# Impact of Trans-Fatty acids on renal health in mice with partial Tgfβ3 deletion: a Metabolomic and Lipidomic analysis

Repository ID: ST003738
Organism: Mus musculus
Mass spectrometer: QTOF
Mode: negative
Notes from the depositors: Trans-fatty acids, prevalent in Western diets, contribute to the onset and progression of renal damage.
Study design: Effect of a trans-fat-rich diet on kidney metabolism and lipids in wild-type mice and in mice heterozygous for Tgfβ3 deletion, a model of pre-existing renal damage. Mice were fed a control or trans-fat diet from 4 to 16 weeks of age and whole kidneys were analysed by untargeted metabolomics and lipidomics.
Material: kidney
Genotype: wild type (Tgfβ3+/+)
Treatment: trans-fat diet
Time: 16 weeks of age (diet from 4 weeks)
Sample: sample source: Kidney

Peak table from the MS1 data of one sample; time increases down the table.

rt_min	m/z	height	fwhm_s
6.05	206.989	3.5e3	23
6.07	146.962	1.2e3	21
6.08	467.318	1.4e3	12
6.15	341.109	8.7e2	260
6.17	671.030	1.1e3	257
6.18	340.984	1.1e3	26
6.23	509.237	1.3e3	11
6.25	479.321	2.6e3	13
6.25	412.193	2.2e3	11
6.25	622.248	1.7e3	13
6.25	464.164	1.2e3	12
6.25	241.059	1.1e3	63
6.25	488.245	1.1e3	11
6.25	204.982	1.1e3	7
6.25	538.191	1.0e3	11
6.25	495.222	8.7e2	10
6.27	429.194	3.1e3	11
6.27	351.252	3.1e3	12
6.27	413.222	2.7e3	13
6.27	417.244	2.7e3	13
6.27	383.190	2.1e3	9
6.27	431.260	2.0e3	10
6.27	450.184	1.2e3	10
6.27	385.201	9.4e2	18
6.27	466.164	8.8e2	6
6.28	623.248	1.2e3	15
6.28	470.198	1.2e3	11
6.28	419.166	1.2e3	12
6.28	397.236	1.1e3	12
6.30	393.241	1.3e3	12
6.32	146.957	1.1e3	9
6.35	352.859	1.2e3	8
6.45	120.939	1.0e3	21
6.47	239.905	1.4e3	38
6.60	136.863	8.8e2	50
6.72	193.030	1.2e3	236
6.78	176.979	9.6e2	97
6.80	270.971	3.2e3	292
6.80	672.027	1.1e3	263
6.82	224.965	3.6e3	395
6.82	225.026	3.3e3	386
6.82	184.877	8.9e2	136
6.88	352.859	1.6e3	88
6.88	243.889	8.9e2	150
6.90	166.995	1.1e3	42
6.90	597.011	8.7e2	261
6.92	180.899	1.4e3	52
6.93	198.966	1.8e3	358
7.00	327.291	9.8e2	10
7.02	331.027	9.9e2	225
7.03	146.962	1.6e3	42
7.03	196.970	1.3e3	62
7.05	217.861	1.3e3	445
7.10	236.952	8.8e2	10
7.12	166.866	1.3e3	63
7.13	182.955	1.0e3	57
7.20	596.010	1.7e3	182
7.20	699.123	1.1e3	163
7.20	176.949	9.3e2	9
7.27	180.900	1.2e3	19
7.27	68.996	1.0e3	19
7.28	183.011	9.2e2	104
7.28	188.948	9.0e2	43
7.30	727.119	9.6e2	183
7.33	206.988	3.3e3	6
7.42	196.919	9.6e2	25
7.43	282.011	1.6e3	175
7.43	248.963	1.5e3	77
7.47	281.967	9.1e2	55
7.50	146.961	1.1e3	6
7.50	114.949	1.1e3	88
7.52	191.953	1.8e3	526
7.55	206.988	3.5e3	51
7.58	170.871	8.9e2	184
7.62	301.932	1.3e3	152
7.72	682.058	1.1e3	318
7.75	236.951	8.9e2	22
7.77	239.905	1.5e3	138
7.80	736.519	3.2e3	12
7.80	363.928	1.2e3	136
7.82	146.961	1.3e3	24
7.82	369.012	9.0e2	100
7.82	289.907	8.8e2	85
7.87	180.914	1.3e3	9
7.90	745.048	1.1e3	188
7.92	725.122	1.6e3	192
7.93	376.951	1.1e3	150
7.95	448.976	1.4e3	175
7.97	726.121	1.3e3	195
7.97	605.405	1.3e3	12
7.98	262.859	8.9e2	96
8.05	225.006	1.0e3	9
8.07	235.943	3.2e3	760
8.07	235.926	2.1e3	185
8.07	338.875	1.2e3	208
8.10	184.877	8.7e2	40
8.13	146.963	1.2e3	13
8.13	365.922	8.7e2	107
8.15	180.917	1.4e3	101
8.17	835.557	1.4e3	15
8.18	607.041	1.6e3	436
8.20	352.859	1.6e3	65
8.22	836.564	9.1e2	12
8.23	180.900	1.5e3	222
8.25	521.992	2.0e3	258
8.25	402.976	1.1e3	89
8.25	144.943	8.8e2	9
8.25	258.915	8.8e2	9
8.27	522.993	1.1e3	143
8.30	255.942	1.2e3	133
8.33	225.917	1.3e3	44
8.35	947.982	9.0e2	25
8.37	352.865	1.2e3	17
8.37	281.971	8.8e2	13
8.47	756.076	1.3e3	194
8.55	755.078	1.7e3	200
8.55	152.902	1.1e3	50
8.58	957.984	2.0e3	13
8.58	980.994	1.0e3	11
8.60	744.047	2.0e3	169
8.60	248.963	1.5e3	85
8.62	146.962	1.3e3	22
8.63	225.005	1.3e3	44
8.65	176.952	9.0e2	14
8.68	430.048	1.1e3	254
8.70	365.922	8.7e2	17
8.72	533.023	1.7e3	327
8.73	328.956	3.5e3	181
8.73	352.854	1.6e3	6
8.75	447.975	3.3e3	182
8.75	523.989	1.2e3	149
8.75	160.842	1.1e3	91
8.75	129.936	9.3e2	51
8.80	374.955	2.4e3	179
8.80	256.934	1.7e3	177
8.80	146.960	1.2e3	11
8.80	534.021	1.2e3	296
8.85	532.022	3.5e3	481
8.87	206.988	3.1e3	25
8.87	449.971	1.8e3	176
8.88	295.993	1.4e3	185
8.88	225.916	9.2e2	46
8.90	289.907	9.4e2	55
8.93	956.984	3.3e3	15
8.98	652.103	9.4e2	302
9.03	180.987	3.0e3	29
9.03	746.045	1.4e3	182
9.03	180.918	1.2e3	16
9.05	329.958	1.2e3	177
9.07	283.008	9.3e2	134
9.08	1051.944	1.0e3	275
9.12	146.961	1.4e3	27
9.13	181.926	1.5e3	185
9.15	237.020	1.1e3	152
9.15	296.992	8.7e2	155
9.17	225.006	1.0e3	17
9.18	254.937	3.1e3	323
9.18	365.922	8.9e2	25
9.22	299.936	2.9e3	260
9.23	330.953	1.7e3	150
9.23	598.008	1.3e3	172
9.23	311.962	9.6e2	68
9.27	180.918	1.4e3	15
9.27	799.141	9.4e2	21
9.28	68.996	9.6e2	95
9.30	948.989	3.8e3	6
9.30	818.068	1.0e3	40
9.32	754.077	2.8e3	193
9.32	971.993	1.3e3	6
9.38	221.948	2.7e3	52
9.40	235.926	2.8e3	114
9.40	90.998	2.3e3	18
9.40	132.960	2.2e3	36
9.40	136.910	2.2e3	50
9.40	204.981	2.0e3	19
9.40	554.223	1.7e3	16
9.40	288.936	1.7e3	326
9.40	426.968	1.7e3	23
9.40	90.905	1.6e3	17
9.40	239.904	1.5e3	56
9.40	117.931	1.5e3	68
9.40	373.045	8.8e2	136
9.40	440.888	8.7e2	165
9.42	304.914	3.6e3	407
9.42	529.238	2.2e3	9
9.42	58.959	2.1e3	31
9.42	117.001	2.1e3	9
9.42	310.931	2.0e3	224
9.42	528.238	2.0e3	11
9.42	338.875	1.8e3	21
9.42	320.887	1.7e3	366
9.42	525.239	1.6e3	10
9.42	397.227	1.6e3	18
9.42	249.979	1.6e3	45
9.42	126.936	1.6e3	18
9.42	530.241	1.6e3	9
9.42	597.305	1.5e3	10
9.42	420.844	1.5e3	45
9.42	94.918	1.5e3	13
9.42	122.931	1.3e3	14
9.42	151.923	1.2e3	25
9.42	629.260	9.7e2	15
9.42	915.601	9.6e2	27
9.43	552.267	3.8e3	13
9.43	495.324	3.5e3	11
9.43	560.215	3.3e3	17
9.43	135.902	3.3e3	16
9.43	114.989	3.2e3	143
9.43	92.921	3.1e3	21
9.43	242.944	3.1e3	323
9.43	353.202	2.9e3	41
9.43	531.239	2.7e3	11
9.43	611.320	2.5e3	11
9.43	906.597	1.8e3	10
9.43	562.297	1.8e3	10
9.43	128.878	1.6e3	510
9.43	916.621	1.6e3	13
9.43	159.982	1.4e3	46
9.43	896.567	1.3e3	9
9.43	61.989	1.3e3	18
9.43	266.152	1.3e3	133
9.43	563.332	1.3e3	14
9.43	218.869	1.2e3	32
9.43	850.953	1.1e3	40
9.43	221.025	1.1e3	28
9.43	297.901	1.0e3	26
9.43	441.253	1.0e3	8
9.43	585.319	8.9e2	10
9.45	564.251	2.9e3	12
9.45	88.970	2.2e3	21
9.45	102.934	2.0e3	216
9.45	635.411	1.7e3	13
9.45	861.672	1.7e3	11
9.45	269.131	1.5e3	33
9.45	974.933	1.1e3	112
9.45	393.172	1.0e3	217
9.45	544.236	9.6e2	11
9.45	650.182	9.0e2	13
9.45	144.942	8.9e2	24
9.45	211.917	8.7e2	198
9.47	93.909	3.8e3	16
9.47	473.285	2.9e3	21
9.47	352.857	2.5e3	27
9.47	530.267	1.0e3	4
9.47	648.184	1.0e3	14
9.47	160.976	9.6e2	14
9.48	160.990	2.1e3	19
9.48	137.899	1.3e3	18
9.48	342.979	9.3e2	27
9.50	548.187	2.1e3	18
9.50	149.908	2.0e3	18
9.50	262.859	1.2e3	17
9.50	173.871	9.9e2	52
9.50	120.938	9.1e2	80
9.50	547.193	9.1e2	23
9.50	542.239	8.8e2	14
9.50	150.963	8.8e2	51
9.50	57.951	8.8e2	93
9.53	253.919	1.8e3	51
9.53	148.901	1.1e3	63
9.55	546.189	2.1e3	20
9.55	931.944	1.5e3	213
9.62	225.006	1.6e3	14
9.62	1052.944	9.1e2	229
9.63	209.929	1.1e3	43
9.68	920.595	3.0e3	20
9.68	792.493	2.2e3	20
9.73	874.589	1.4e3	20
9.77	241.059	1.3e3	26
9.83	186.935	1.1e3	142
9.83	151.896	1.0e3	85
9.85	226.998	1.5e3	111
9.87	745.047	1.1e3	175
9.90	255.010	3.0e3	171
9.93	236.950	9.2e2	95
9.93	233.861	9.1e2	172
9.95	746.046	1.3e3	100
9.98	129.976	2.1e3	317
9.98	193.030	9.5e2	52
9.98	326.904	9.1e2	146
9.98	524.298	8.8e2	101
10.00	449.971	1.8e3	160
10.00	296.991	8.9e2	53
10.02	744.048	1.6e3	244
10.02	146.962	1.2e3	20
10.02	651.104	1.1e3	219
10.02	477.068	9.1e2	103
10.05	239.907	1.1e3	8
10.08	725.122	1.3e3	168
10.10	180.987	2.9e3	103
10.10	292.983	1.0e3	74
10.10	340.984	9.4e2	86
10.12	844.485	2.7e3	15
10.12	129.867	9.3e2	157
10.13	558.233	2.4e3	12
10.13	549.338	2.1e3	13
10.13	568.262	1.7e3	13
10.13	460.002	1.7e3	234
10.13	973.592	1.0e3	16
10.17	858.594	1.3e3	17
10.17	327.184	1.3e3	84
10.17	957.510	1.1e3	11
10.18	972.586	1.8e3	13
10.18	672.027	1.0e3	224
10.22	339.988	2.0e3	245
10.22	564.344	1.3e3	11
10.23	237.020	1.1e3	109
10.25	176.952	9.8e2	22
10.27	146.962	1.1e3	6
10.28	194.923	1.3e3	312
10.30	281.967	9.0e2	38
10.32	1086.677	1.1e3	13
10.33	726.120	9.9e2	89
10.38	206.988	2.7e3	9
10.40	352.856	1.6e3	11
10.40	146.961	1.5e3	56
10.40	597.011	9.5e2	154
10.40	311.961	8.8e2	84
10.45	357.027	1.7e3	102
10.45	295.992	1.4e3	247
10.47	252.997	2.6e3	171
10.48	616.981	9.1e2	152
10.50	429.048	2.2e3	158
10.50	244.971	9.2e2	21
10.52	256.953	1.1e3	121
10.53	403.048	1.2e3	158
10.55	160.976	1.0e3	28
10.57	1084.662	1.8e3	15
10.58	1038.657	1.8e3	14
10.58	352.859	1.7e3	51
10.60	226.966	1.6e3	214
10.63	256.935	1.4e3	161
10.65	1225.742	2.5e3	12
10.65	596.011	1.7e3	220
10.65	1271.746	1.5e3	12
10.65	444.021	8.8e2	212
10.68	383.353	1.3e3	17
10.72	374.955	2.5e3	160
10.73	732.562	1.1e3	11
10.73	778.566	1.0e3	13
10.75	420.847	9.4e2	16
10.77	363.928	1.4e3	91
10.77	262.860	9.6e2	53
10.78	193.030	8.9e2	41
10.82	108.989	9.0e2	6
10.82	289.907	8.7e2	102
10.87	990.597	1.4e3	15
10.88	800.138	1.3e3	192
10.88	225.916	1.1e3	241
10.92	742.547	2.6e3	17
10.95	376.951	1.2e3	156
10.95	283.008	9.5e2	63
10.98	1151.705	1.1e3	12
11.00	459.004	2.3e3	246
11.00	236.949	8.8e2	19
11.02	355.987	1.2e3	118
11.03	239.907	1.1e3	22
11.05	430.048	9.1e2	160
11.07	186.934	1.2e3	78
11.07	221.975	1.0e3	16
11.07	743.487	9.1e2	29
11.08	196.920	9.8e2	163
11.10	1022.662	2.2e3	11
11.12	1136.655	9.6e2	12
11.12	465.921	9.4e2	161
11.13	255.942	1.0e3	199
11.15	503.066	1.4e3	165
11.15	329.958	1.3e3	156
11.18	307.856	1.7e3	462
11.20	254.937	3.8e3	164
11.22	356.030	2.6e3	158
11.22	248.962	2.2e3	202
11.22	801.136	1.0e3	225
11.23	670.029	1.6e3	220
11.23	762.570	1.0e3	12
11.25	523.989	1.2e3	158
11.27	68.996	9.0e2	57
11.28	108.989	8.8e2	78
11.30	627.500	1.6e3	13
11.30	819.067	1.4e3	224
11.30	262.859	9.4e2	67
11.33	577.085	1.2e3	166
11.33	211.021	9.5e2	122
11.35	248.080	1.1e3	42
11.37	974.602	2.7e3	14
11.38	860.610	2.0e3	19
11.38	959.525	1.3e3	13
11.38	146.958	1.1e3	17
11.38	296.991	9.7e2	71
11.40	818.066	2.2e3	234
11.42	799.141	1.7e3	171
11.42	797.517	1.5e3	32
11.43	846.500	3.3e3	16
11.43	865.502	1.4e3	33
11.43	181.926	1.4e3	257
11.45	881.524	2.7e3	36
11.45	876.500	1.3e3	29
11.47	186.933	9.4e2	15
11.47	244.973	8.8e2	65
11.48	891.477	1.7e3	29
